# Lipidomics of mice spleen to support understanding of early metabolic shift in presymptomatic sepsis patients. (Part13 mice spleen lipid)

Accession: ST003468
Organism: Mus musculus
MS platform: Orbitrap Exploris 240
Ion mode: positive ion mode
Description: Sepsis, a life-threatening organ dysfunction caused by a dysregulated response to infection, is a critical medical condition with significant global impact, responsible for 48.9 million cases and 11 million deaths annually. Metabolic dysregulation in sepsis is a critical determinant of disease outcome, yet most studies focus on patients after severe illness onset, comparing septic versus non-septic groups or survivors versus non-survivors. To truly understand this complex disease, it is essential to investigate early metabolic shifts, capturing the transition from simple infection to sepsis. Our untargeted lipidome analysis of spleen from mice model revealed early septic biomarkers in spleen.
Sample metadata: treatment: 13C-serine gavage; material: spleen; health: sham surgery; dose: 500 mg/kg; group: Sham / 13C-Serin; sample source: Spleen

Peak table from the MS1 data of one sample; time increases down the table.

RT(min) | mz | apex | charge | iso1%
8.15 | 797.588 | 5.9e5 | - | -
8.15 | 304.300 | 3.1e5 | - | -
8.16 | 859.184 | 2.2e6 | - | -
8.16 | 692.559 | 1.6e6 | 1 | 42
8.17 | 873.160 | 2.5e6 | 1 | 80
8.17 | 775.595 | 2.2e6 | 1 | 44
8.17 | 867.247 | 5.0e5 | 1 | 74
8.17 | 791.571 | 4.8e5 | - | -
8.17 | 866.246 | 3.9e5 | - | -
8.18 | 817.193 | 2.2e6 | 1 | 79
8.18 | 879.242 | 4.0e5 | - | -
8.18 | 482.405 | 3.2e5 | - | -
8.18 | 703.215 | 2.2e5 | - | -
8.19 | 860.185 | 1.1e6 | 1 | 48
8.19 | 837.564 | 3.1e5 | 1 | 78
8.19 | 893.255 | 2.9e5 | - | -
8.20 | 745.153 | 5.3e5 | 1 | 73
8.23 | 832.582 | 4.1e5 | - | -
8.23 | 738.505 | 4.1e5 | 1 | 48
8.23 | 647.458 | 3.8e5 | - | -
8.23 | 878.244 | 2.7e5 | - | -
8.24 | 792.553 | 8.1e5 | 1 | 55
8.24 | 1221.201 | 4.9e5 | 1 | 107
8.24 | 840.587 | 4.4e5 | 1 | 51
8.24 | 804.532 | 2.6e5 | - | -
8.24 | 822.540 | 2.6e5 | 1 | 60
8.26 | 1164.138 | 5.5e5 | 1 | 105
8.26 | 1220.200 | 4.0e5 | - | -
8.27 | 788.557 | 8.4e5 | 1 | 52
8.28 | 741.195 | 1.3e6 | 1 | 73
8.28 | 806.567 | 1.1e6 | 1 | 50
8.28 | 821.617 | 6.4e5 | 1 | 43
8.28 | 1104.170 | 4.4e5 | 1 | 109
8.28 | 832.478 | 2.7e5 | - | -
8.29 | 804.264 | 1.1e6 | - | -
8.29 | 805.265 | 9.0e5 | 1 | 78
8.29 | 818.278 | 5.7e5 | 1 | 72
8.29 | 854.462 | 4.1e5 | 1 | 55
8.29 | 793.497 | 2.3e5 | 1 | 29
8.29 | 986.220 | 2.1e5 | - | -
